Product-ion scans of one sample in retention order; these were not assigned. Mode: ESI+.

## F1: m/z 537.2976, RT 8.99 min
mz:
73.0465; 80.9472; 184.8894; 282.2778; 355.0658; 373.0892; 449.2425; 450.2530; 508.2478; 509.3057; 510.2969; 517.2713; 535.2808
Rel. Int.:
49; 70; 56; 35; 64; 47; 60; 42; 63; 61; 72; 33; 100

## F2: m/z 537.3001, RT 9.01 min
mz:
80.9466; 184.8891; 226.0408; 237.1080; 242.8429; 267.0070; 285.0073; 299.0569; 355.0669; 435.2150; 437.2780; 438.2781; 449.2328; 463.2472; 466.3104; 508.2448; 508.2883; 509.2916; 510.3018; 535.2754
Rel. Int.:
30; 48; 24; 19; 22; 23; 35; 37; 32; 48; 27; 20; 61; 25; 22; 33; 22; 95; 40; 100

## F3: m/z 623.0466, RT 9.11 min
mz:
125.9912; 331.9520; 393.9721; 395.9644; 413.9761; 415.9726; 455.9872; 457.9852; 475.9938; 477.9897; 478.9872; 540.0065; 541.0120; 558.0148
Rel. Int.:
7; 6; 16; 6; 9; 14; 11; 7; 17; 36; 9; 100; 11; 43

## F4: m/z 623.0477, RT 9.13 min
mz:
125.9936; 289.9408; 331.9517; 351.9610; 393.9739; 395.9682; 413.9785; 415.9777; 455.9857; 457.9855; 475.9930; 477.9904; 478.9931; 540.0078; 541.0120; 558.0165
Rel. Int.:
4; 6; 5; 7; 16; 5; 9; 9; 14; 4; 14; 31; 5; 100; 11; 32

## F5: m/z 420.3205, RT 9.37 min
mz:
80.9464; 85.1018; 86.1072; 95.0873; 108.0445; 110.0620; 136.0401; 137.0419; 184.8865; 185.8872; 402.2991
Rel. Int.:
6; 5; 6; 10; 25; 6; 100; 8; 15; 7; 7

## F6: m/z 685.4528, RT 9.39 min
mz:
177.0881; 287.1156; 381.3055
Rel. Int.:
100; 91; 94

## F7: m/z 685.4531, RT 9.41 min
mz:
237.1111; 269.8625; 346.7990; 444.7179
Rel. Int.:
76; 76; 100; 82

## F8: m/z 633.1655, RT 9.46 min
mz:
73.0489; 80.9482; 90.9753; 121.0617; 184.8921; 287.0081; 357.0727; 631.4283
Rel. Int.:
46; 57; 30; 44; 41; 44; 100; 51

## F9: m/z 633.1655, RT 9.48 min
mz:
81.0715; 184.8846; 223.0637; 225.0457; 227.0443; 267.0013; 281.0489; 283.0479; 286.0155; 287.0049; 299.0684; 301.0597; 344.0190; 355.0714; 356.0671; 357.0692; 358.0644; 359.0295; 361.0212; 372.1068
Rel. Int.:
25; 27; 38; 70; 28; 27; 26; 25; 27; 25; 37; 54; 33; 100; 60; 97; 35; 27; 34; 26

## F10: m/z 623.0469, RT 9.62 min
mz:
329.9622; 331.9522; 351.9642; 353.9497; 373.9662; 393.9716; 395.9630; 413.9789; 415.9743; 455.9897; 457.9775; 475.9910; 477.9893; 540.0056; 541.0079; 558.0148
Rel. Int.:
5; 9; 11; 7; 8; 17; 5; 16; 17; 17; 8; 21; 38; 100; 10; 41

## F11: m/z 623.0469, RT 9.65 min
mz:
331.9510; 351.9613; 393.9695; 413.9787; 415.9717; 455.9902; 457.9890; 475.9953; 477.9922; 540.0060; 541.0061; 558.0161
Rel. Int.:
9; 10; 13; 12; 16; 14; 5; 21; 36; 100; 14; 33

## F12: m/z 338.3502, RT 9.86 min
mz:
67.0549; 69.0703; 79.0552; 81.0703; 83.0863; 86.0598; 86.0980; 93.0703; 95.0863; 96.0887; 97.0648; 97.1006; 100.0767; 107.0863; 109.1018; 111.0811; 114.0903; 121.1018; 125.0961; 135.1176; 142.1223; 149.1333
Rel. Int.:
23; 63; 32; 37; 100; 24; 23; 49; 70; 19; 58; 72; 59; 34; 50; 25; 21; 60; 24; 43; 25; 28

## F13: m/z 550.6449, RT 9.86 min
mz:
82.9433; 140.0694; 184.8886; 309.1304; 470.2770; 548.4667
Rel. Int.:
43; 48; 100; 68; 43; 44

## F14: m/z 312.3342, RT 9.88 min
mz:
72.0441; 74.0597; 81.0703; 88.0756; 95.0862; 97.1011; 102.0920; 103.0913; 116.1077; 121.1039; 151.1540; 186.1871
Rel. Int.:
16; 52; 21; 100; 27; 45; 68; 18; 58; 20; 15; 31

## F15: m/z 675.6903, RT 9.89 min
mz:
83.0860; 95.0852; 97.1009; 109.1006; 111.1190; 121.1020; 123.1189; 125.0961; 125.1342; 128.1071; 135.1136; 142.1208; 149.1285; 156.1405; 170.1601; 240.2329; 303.3020; 321.3168; 322.3173; 338.3426; 339.3434; 340.3496
Rel. Int.:
5; 5; 5; 5; 5; 4; 5; 3; 3; 4; 5; 6; 3; 4; 3; 3; 9; 22; 5; 100; 29; 4

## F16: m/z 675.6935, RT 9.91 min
mz:
83.0862; 95.0870; 97.1020; 109.1012; 111.1171; 114.0918; 123.1173; 125.1322; 128.1061; 135.1179; 149.1332; 170.1546; 226.2159; 240.2328; 268.2633; 303.3058; 304.3082; 321.3155; 322.3195; 338.3421; 339.3456; 340.3483
Rel. Int.:
3; 2; 2; 3; 2; 5; 2; 3; 3; 3; 4; 2; 2; 3; 3; 11; 3; 25; 6; 100; 26; 3

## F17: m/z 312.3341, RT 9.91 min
mz:
67.0555; 69.0671; 74.0607; 88.0777; 100.0758; 102.0906; 109.1031; 116.1097; 130.1227; 179.0665; 253.1129
Rel. Int.:
27; 24; 58; 100; 51; 58; 30; 51; 37; 25; 22

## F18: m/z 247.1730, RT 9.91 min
mz:
66.0348; 76.9333; 83.0594; 107.0608; 124.0874; 125.0911; 133.9736; 148.0864; 189.1145
Rel. Int.:
9; 6; 12; 8; 100; 13; 6; 21; 5

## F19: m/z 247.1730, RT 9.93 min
mz:
83.0612; 107.0597; 124.0869; 125.0891; 148.0874; 165.1135; 211.8772
Rel. Int.:
3; 7; 100; 12; 16; 7; 3

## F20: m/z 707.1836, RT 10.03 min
mz:
288.0110; 334.9711; 342.7845; 357.0582; 359.0325; 372.0906; 373.0956; 663.4438
Rel. Int.:
92; 71; 88; 63; 100; 70; 69; 83

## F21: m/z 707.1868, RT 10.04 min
mz:
80.9483; 169.0535; 200.9500; 224.0659; 225.0484; 281.0466; 343.0126; 355.0686; 356.0709; 357.0685; 359.0281; 361.0222; 371.0979; 373.1030; 430.0946; 495.2603; 607.3880; 695.4909; 703.5653; 705.4748
Rel. Int.:
26; 22; 21; 22; 22; 28; 19; 100; 41; 39; 36; 30; 20; 46; 18; 18; 18; 19; 18; 25

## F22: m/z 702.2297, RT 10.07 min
mz:
149.0457; 167.0553; 223.0657; 225.0425; 281.0511; 282.0498; 285.0130; 297.0834; 299.0614; 300.0597; 341.0156; 342.0224; 355.0705; 356.0711; 357.0726; 359.0308; 361.0245; 371.0966; 372.1006; 429.0907; 430.0848; 445.1253
Rel. Int.:
15; 19; 36; 9; 14; 9; 16; 9; 38; 16; 14; 12; 100; 45; 15; 62; 10; 24; 16; 26; 13; 12

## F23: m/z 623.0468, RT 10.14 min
mz:
331.9519; 351.9604; 393.9723; 413.9766; 415.9746; 455.9866; 475.9960; 477.9892; 540.0077; 541.0082; 558.0163; 559.0179; 602.0184
Rel. Int.:
10; 8; 17; 15; 10; 13; 20; 31; 100; 20; 26; 5; 5

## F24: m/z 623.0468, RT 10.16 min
mz:
329.9590; 331.9547; 333.9473; 351.9581; 393.9709; 413.9777; 415.9704; 455.9881; 457.9835; 475.9938; 477.9886; 540.0067; 541.0112; 558.0153
Rel. Int.:
5; 8; 7; 6; 22; 13; 19; 15; 6; 26; 44; 100; 16; 44

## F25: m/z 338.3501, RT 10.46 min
mz:
69.0706; 71.0862; 79.0551; 81.0703; 83.0859; 85.1026; 93.0700; 95.0859; 97.0656; 97.1006; 100.0758; 107.0855; 109.1010; 111.0802; 111.1151; 114.0916; 121.1018; 125.0965; 135.1178; 139.1124; 142.1215; 149.1339
Rel. Int.:
45; 27; 37; 61; 100; 23; 46; 55; 40; 49; 27; 42; 41; 25; 15; 34; 41; 29; 47; 23; 17; 18

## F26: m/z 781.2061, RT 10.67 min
mz:
73.0460; 223.0683; 281.0498; 282.0458; 285.0074; 286.0092; 297.0851; 298.0800; 299.0665; 300.0653; 301.0684; 341.0153; 355.0723; 356.0715; 357.0683; 359.0280; 360.0323; 361.0282; 371.1048; 373.0975; 429.0899; 430.0936
Rel. Int.:
47; 39; 53; 24; 25; 21; 28; 30; 54; 23; 41; 24; 69; 100; 97; 72; 22; 34; 74; 29; 28; 24

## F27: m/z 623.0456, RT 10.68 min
mz:
351.9593; 393.9690; 413.9781; 415.9748; 455.9884; 475.9923; 477.9897; 540.0061; 541.0109; 558.0167; 559.0197
Rel. Int.:
7; 15; 11; 17; 18; 25; 27; 100; 10; 28; 9

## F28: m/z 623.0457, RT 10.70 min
mz:
90.9782; 295.1487; 309.9639; 331.9492; 351.9629; 393.9693; 415.9718; 455.9867; 457.9822; 475.9945; 477.9909; 478.9718; 540.0074; 541.0101; 558.0189; 559.0148
Rel. Int.:
5; 5; 5; 10; 7; 15; 12; 11; 11; 9; 27; 5; 100; 5; 29; 5

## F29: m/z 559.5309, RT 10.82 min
mz:
80.9479; 82.9466; 90.9791; 115.9650; 123.0431; 195.0983; 271.9275; 275.1298; 500.2683; 503.2617; 557.3398; 557.4973
Rel. Int.:
52; 72; 64; 59; 100; 68; 50; 69; 53; 50; 54; 52

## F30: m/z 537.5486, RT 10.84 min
mz:
80.9488; 123.0413; 184.8916; 223.0975; 280.8657; 281.2927; 282.2794; 283.2809; 299.3062; 300.3080; 318.7928; 336.7973; 343.8251; 363.7895; 381.7980; 397.7914; 408.7848; 409.7948; 426.7982; 453.7845; 471.7888; 489.8058
Rel. Int.:
7; 9; 7; 7; 6; 17; 100; 15; 30; 7; 18; 22; 7; 25; 19; 6; 11; 9; 31; 7; 6; 13

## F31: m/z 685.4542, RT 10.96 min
mz:
90.9768; 226.8822; 240.8816; 252.8756; 294.1303; 447.7733
Rel. Int.:
100; 77; 61; 62; 67; 72

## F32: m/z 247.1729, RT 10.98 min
mz:
83.0619; 107.0593; 124.0874; 125.0880; 135.9688; 148.0632; 148.0873
Rel. Int.:
4; 18; 100; 13; 5; 4; 34

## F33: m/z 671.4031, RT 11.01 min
mz:
80.9488; 107.9675; 226.9525; 295.1440
Rel. Int.:
55; 55; 100; 46

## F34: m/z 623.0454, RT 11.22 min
mz:
80.9478; 82.9446; 158.9663; 216.9235; 218.9205; 226.9489; 329.9606; 333.9498; 393.9708; 394.9832; 413.9802; 415.9765; 416.9493; 455.9869; 457.9803; 476.0010; 477.9941; 540.0057; 541.0091; 558.0212; 602.0133; 621.4267
Rel. Int.:
6; 5; 5; 14; 8; 16; 6; 10; 21; 6; 9; 13; 6; 16; 5; 24; 32; 100; 12; 32; 8; 7

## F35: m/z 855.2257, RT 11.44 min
mz:
218.9196; 223.0627; 267.1270; 297.0824; 299.0626; 300.0703; 355.0672; 356.0697; 357.0785; 358.0795; 371.1048; 372.1046; 373.0995; 374.0857; 429.0929; 430.0868; 431.0860; 445.1258; 446.1164; 447.1232; 448.1120; 556.1948
Rel. Int.:
14; 20; 13; 17; 24; 13; 100; 39; 35; 15; 25; 27; 23; 20; 20; 19; 39; 14; 24; 13; 13; 13

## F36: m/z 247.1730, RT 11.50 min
mz:
83.0609; 107.0597; 124.0873; 125.0897; 135.9729; 148.0867; 165.1145
Rel. Int.:
10; 7; 100; 7; 2; 13; 5

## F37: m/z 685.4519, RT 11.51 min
mz:
90.9792; 190.9044; 216.9250; 218.9190; 226.9514; 315.1977
Rel. Int.:
36; 26; 62; 25; 100; 24

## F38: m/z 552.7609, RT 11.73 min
mz:
64.9776; 80.9486; 90.9754; 158.9641; 216.9203; 226.9547; 418.9866; 550.6292
Rel. Int.:
5; 6; 8; 11; 12; 17; 7; 100

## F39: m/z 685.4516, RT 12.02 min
mz:
90.9753; 123.0281; 158.9635; 216.9239; 218.9194; 226.9524; 280.8962; 326.8803; 416.8590; 548.9698
Rel. Int.:
31; 17; 61; 100; 29; 57; 21; 20; 23; 19

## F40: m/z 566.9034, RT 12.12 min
mz:
128.9541; 156.9859; 158.9638; 216.9238; 226.9508; 267.2748; 321.1245; 335.2190; 341.0035; 362.9226; 381.1906; 430.9061; 537.2486; 564.5544; 565.3076
Rel. Int.:
7; 8; 14; 20; 100; 6; 6; 6; 6; 10; 7; 6; 6; 6; 6

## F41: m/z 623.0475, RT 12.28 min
mz:
80.9464; 158.9634; 179.0694; 216.9264; 226.9510; 280.8921; 290.9266; 295.1498; 351.9615; 371.9707; 375.2258; 393.9705; 395.9601; 416.9609; 455.9848; 457.9782; 476.0081; 477.9882; 478.9778; 540.0055; 558.0145
Rel. Int.:
10; 16; 8; 9; 29; 7; 7; 6; 8; 7; 5; 18; 9; 6; 14; 9; 11; 46; 9; 100; 32

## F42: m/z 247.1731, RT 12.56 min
mz:
83.0607; 107.0605; 124.0873; 125.0911; 148.0876; 149.0926; 165.1132
Rel. Int.:
13; 9; 100; 6; 14; 2; 7

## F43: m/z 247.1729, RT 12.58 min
mz:
66.0347; 83.0617; 107.0602; 124.0876; 125.0905; 148.0881; 149.0879; 165.1146
Rel. Int.:
4; 6; 12; 100; 7; 14; 4; 4

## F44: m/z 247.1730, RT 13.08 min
mz:
66.0345; 83.0606; 107.0606; 124.0873; 125.0898; 148.0868; 165.1134
Rel. Int.:
3; 12; 7; 100; 8; 17; 4

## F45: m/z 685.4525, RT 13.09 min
mz:
90.9772; 158.9641; 200.9544; 206.8941; 216.9233; 217.9285; 218.9201; 226.9517; 227.9557; 243.9416; 284.9136; 352.8940; 411.2038; 683.6407
Rel. Int.:
12; 53; 30; 13; 96; 11; 36; 100; 9; 14; 15; 13; 11; 10

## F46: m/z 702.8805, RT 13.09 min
mz:
90.9779; 158.9629; 200.9534; 216.9224; 218.9245; 226.9526; 228.9573; 294.9327; 336.9209; 362.9271; 430.9125; 607.3852
Rel. Int.:
8; 15; 4; 13; 4; 100; 4; 5; 3; 23; 4; 4

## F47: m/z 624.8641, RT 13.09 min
mz:
90.9769; 158.9654; 200.9530; 216.9242; 226.9519; 455.9872; 475.9915; 477.9944; 540.0089; 558.0154; 622.0300; 623.0297
Rel. Int.:
3; 6; 2; 11; 11; 2; 3; 5; 10; 3; 100; 18

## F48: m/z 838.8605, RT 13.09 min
mz:
90.9757; 200.9527; 216.9219; 226.9527; 294.9377; 310.9286; 328.8607; 336.9229; 362.9299; 363.9308; 404.9166; 430.9152; 431.9221; 436.8576; 498.9063; 566.8910
Rel. Int.:
16; 14; 9; 100; 10; 6; 6; 5; 35; 12; 5; 61; 6; 7; 14; 7

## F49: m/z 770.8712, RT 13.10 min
mz:
90.9770; 158.9653; 200.9533; 216.9245; 223.0930; 226.9516; 255.8957; 280.8963; 294.9427; 336.9266; 352.9078; 361.9517; 362.9284; 368.8800; 430.9214; 485.2240; 488.8613; 498.9000
Rel. Int.:
4; 7; 14; 19; 4; 100; 4; 4; 6; 4; 4; 4; 29; 4; 10; 4; 4; 8

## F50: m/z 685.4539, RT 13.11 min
mz:
80.9487; 90.9782; 140.0667; 158.9646; 200.9517; 206.8990; 208.8911; 216.9210; 218.9191; 226.9530; 227.9552; 248.8846; 270.8688; 326.8988; 352.9010; 362.9301; 683.6282
Rel. Int.:
10; 15; 9; 31; 38; 9; 26; 100; 21; 81; 9; 10; 9; 9; 25; 12; 9

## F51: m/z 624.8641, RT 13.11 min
mz:
90.9758; 158.9652; 216.9238; 218.9208; 226.9524; 393.9681; 413.9814; 475.9923; 477.9908; 540.0077; 558.0168; 622.0288; 623.0312
Rel. Int.:
3; 5; 11; 5; 18; 4; 3; 3; 4; 15; 5; 100; 20

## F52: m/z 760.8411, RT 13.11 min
mz:
90.9760; 101.0709; 158.9617; 216.9248; 218.9209; 226.9512; 247.1076; 284.9069; 336.9342; 352.8957; 352.9589; 354.8948; 362.9249; 418.8586; 420.8839; 421.9036; 422.8856; 430.9152; 458.7816; 488.8683; 490.8684
Rel. Int.:
4; 10; 11; 32; 10; 100; 4; 7; 4; 31; 5; 16; 23; 4; 15; 7; 10; 11; 4; 6; 6

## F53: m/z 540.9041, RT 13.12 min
mz:
64.9777; 200.9536; 216.9232; 226.9480; 257.2626; 268.9318; 284.2957; 311.2958; 336.9283; 539.3663
Rel. Int.:
12; 100; 11; 12; 7; 7; 6; 8; 6; 6

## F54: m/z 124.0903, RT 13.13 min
mz:
57.9357; 62.9301; 65.0391; 77.0385; 79.0551; 80.0593; 89.0390; 91.0552; 92.0444; 94.0663; 96.0481; 106.0651; 107.0705; 120.0817; 121.0879; 122.0960
Rel. Int.:
3; 3; 5; 13; 21; 11; 7; 6; 3; 6; 6; 100; 18; 23; 49; 36

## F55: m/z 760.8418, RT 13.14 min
mz:
90.9762; 158.8466; 158.9631; 200.9487; 216.9227; 218.9176; 226.9524; 294.9420; 352.8958; 354.8970; 362.9253; 404.9092; 420.8848; 422.8871; 430.9121; 486.8584; 488.8723; 490.8835; 556.8607; 682.7956
Rel. Int.:
8; 4; 16; 9; 35; 11; 100; 11; 38; 13; 23; 4; 33; 3; 15; 4; 8; 3; 4; 4

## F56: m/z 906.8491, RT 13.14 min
mz:
124.0862; 158.9645; 216.9202; 218.9134; 226.9513; 242.9274; 247.1671; 294.9426; 336.9286; 362.9268; 363.9334; 364.9469; 430.9148; 431.9269; 432.9252; 488.9453; 498.9022; 499.9060; 566.8895; 634.8669; 700.7938; 702.8628
Rel. Int.:
14; 11; 8; 5; 100; 5; 30; 6; 5; 47; 5; 6; 63; 8; 6; 4; 20; 8; 21; 10; 4; 8

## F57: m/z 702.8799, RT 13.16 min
mz:
90.9772; 158.9643; 200.9562; 226.9514; 227.9523; 228.9540; 294.9397; 362.9254; 430.9148
Rel. Int.:
8; 16; 2; 100; 5; 3; 5; 20; 8

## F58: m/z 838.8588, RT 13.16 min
mz:
90.9770; 158.9650; 200.9549; 211.0268; 226.9524; 227.9563; 242.9262; 294.9399; 336.9248; 362.9270; 363.9283; 368.8913; 378.9216; 430.9143; 431.9213; 432.9127; 498.8964; 566.8859; 567.8974; 630.8092; 634.8763; 702.8575
Rel. Int.:
6; 5; 3; 2; 100; 4; 3; 12; 3; 74; 3; 3; 2; 76; 8; 3; 15; 11; 4; 3; 6; 3

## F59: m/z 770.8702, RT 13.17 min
mz:
158.9642; 216.9238; 226.9516; 227.9561; 294.9380; 362.9275; 363.9267; 430.9142; 498.9014; 566.8899
Rel. Int.:
11; 3; 100; 2; 11; 34; 3; 24; 5; 2

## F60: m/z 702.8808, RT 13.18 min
mz:
90.9773; 158.9655; 200.9531; 226.9523; 227.9507; 294.9398; 362.9263; 430.9153; 498.8975
Rel. Int.:
3; 18; 3; 100; 2; 8; 19; 11; 2

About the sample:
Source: Homo sapiens
Mass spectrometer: maXis
Preparation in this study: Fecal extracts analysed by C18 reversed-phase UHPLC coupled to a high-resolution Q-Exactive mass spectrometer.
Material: feces
Clinical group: ulcerative colitis
Study: IBD Severity Part 2 Human Samples
